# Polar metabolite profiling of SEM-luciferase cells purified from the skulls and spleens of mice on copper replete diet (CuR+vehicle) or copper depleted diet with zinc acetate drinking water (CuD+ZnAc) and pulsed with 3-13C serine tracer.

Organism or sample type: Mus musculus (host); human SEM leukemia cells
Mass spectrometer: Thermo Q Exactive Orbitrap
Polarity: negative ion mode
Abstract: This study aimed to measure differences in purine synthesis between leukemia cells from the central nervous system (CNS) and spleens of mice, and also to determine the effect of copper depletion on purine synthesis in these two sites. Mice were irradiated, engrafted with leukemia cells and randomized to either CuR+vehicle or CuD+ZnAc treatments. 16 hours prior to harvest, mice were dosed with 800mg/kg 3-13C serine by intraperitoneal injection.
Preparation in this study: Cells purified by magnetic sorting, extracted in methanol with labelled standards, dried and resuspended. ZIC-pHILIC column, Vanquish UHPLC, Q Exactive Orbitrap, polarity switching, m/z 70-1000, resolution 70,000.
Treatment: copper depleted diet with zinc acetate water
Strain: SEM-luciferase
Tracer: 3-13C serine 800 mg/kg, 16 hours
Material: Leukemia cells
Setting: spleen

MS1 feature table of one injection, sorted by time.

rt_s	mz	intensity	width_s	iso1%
647	460.901	9.2e5	101	-
647	451.075	6.6e5	14	22
647	259.023	3.6e5	13	-
647	465.090	2.4e5	55	-
647	156.013	2.0e5	48	-
647	462.062	1.9e5	12	-
647	201.077	1.8e5	28	-
647	417.069	1.7e5	6	-
647	433.064	1.6e5	35	-
647	141.031	1.4e5	13	-
647	293.140	1.4e5	15	-
647	118.023	1.4e5	21	-
647	495.082	1.4e5	9	-
649	367.053	2.7e6	34	-
649	299.042	4.1e5	14	-
649	100.004	2.1e5	39	-
649	291.009	1.6e5	64	-
649	185.046	1.3e5	30	-
650	206.031	3.7e5	16	-
650	232.041	2.1e5	7	-
650	203.057	1.9e5	31	-
650	100.012	1.7e5	9	-
650	275.980	1.5e5	14	-
651	245.031	1.7e6	16	-
651	357.048	4.1e5	14	-
651	263.041	3.3e5	27	-
651	198.063	3.0e5	58	-
651	179.036	1.8e5	13	-
651	210.973	1.5e5	8	-
651	200.994	1.1e5	13	-
652	341.074	2.7e6	17	-
652	89.025	1.5e6	162	-
652	175.018	4.5e5	30	-
652	368.056	3.7e5	33	-
652	167.035	2.8e5	9	-
652	377.074	2.4e5	22	-
652	101.061	2.0e5	41	-
652	157.087	2.0e5	22	-
652	82.961	1.3e5	10	-
653	461.904	2.2e5	47	-
653	539.070	2.2e5	13	-
653	351.058	2.0e5	38	-
653	237.026	1.8e5	9	-
653	393.069	1.5e5	40	-
654	335.007	2.6e6	12	12
654	319.012	6.9e5	14	-
654	334.011	6.1e5	13	-
654	578.962	4.8e5	23	-
654	291.017	3.7e5	9	-
654	302.021	3.6e5	14	-
654	246.034	2.5e5	14	-
654	288.977	2.3e5	14	-
654	221.031	2.2e5	24	-
654	415.053	1.6e5	10	-
654	461.075	1.4e5	8	-
654	505.084	1.3e5	8	-
654	189.077	1.1e5	19	-
656	303.017	1.5e6	13	11
656	197.978	1.2e6	35	-
656	246.991	5.2e5	9	-
656	337.023	3.5e5	16	-
656	293.016	2.3e5	15	-
656	102.056	1.6e5	34	-
656	347.027	1.3e5	13	-
657	295.032	1.1e6	15	13
657	275.042	9.0e5	26	-
657	149.010	5.1e5	13	-
657	342.077	3.4e5	16	-
657	513.092	1.9e5	25	-
657	183.030	1.9e5	47	-
657	123.995	1.2e5	21	-
657	157.051	1.2e5	14	-
657	131.024	1.1e5	11	-
658	112.988	1.2e6	20	-
658	213.041	3.9e5	20	-
658	449.039	2.0e5	30	-
658	221.155	1.8e5	42	-
658	118.051	1.7e5	71	-
658	159.067	1.7e5	71	-
658	148.994	1.7e5	13	-
658	87.045	1.6e5	12	-
658	167.005	1.5e5	29	-
659	88.988	3.0e6	51	-
659	263.022	2.3e5	17	-
659	318.016	2.2e5	12	-
659	254.989	2.0e5	23	-
659	236.106	1.5e5	34	-
660	235.046	4.3e5	21	-
660	231.051	2.7e5	23	-
660	140.981	1.9e5	14	-
660	362.994	1.5e5	33	-
660	198.955	1.4e5	9	-
660	417.069	1.1e5	11	-
661	458.904	1.9e6	92	-
661	343.032	6.6e5	14	-
661	181.015	5.2e5	41	-
661	313.021	3.6e5	12	-
661	385.064	3.6e5	37	-
661	375.039	3.1e5	28	-
661	187.062	3.0e5	24	-
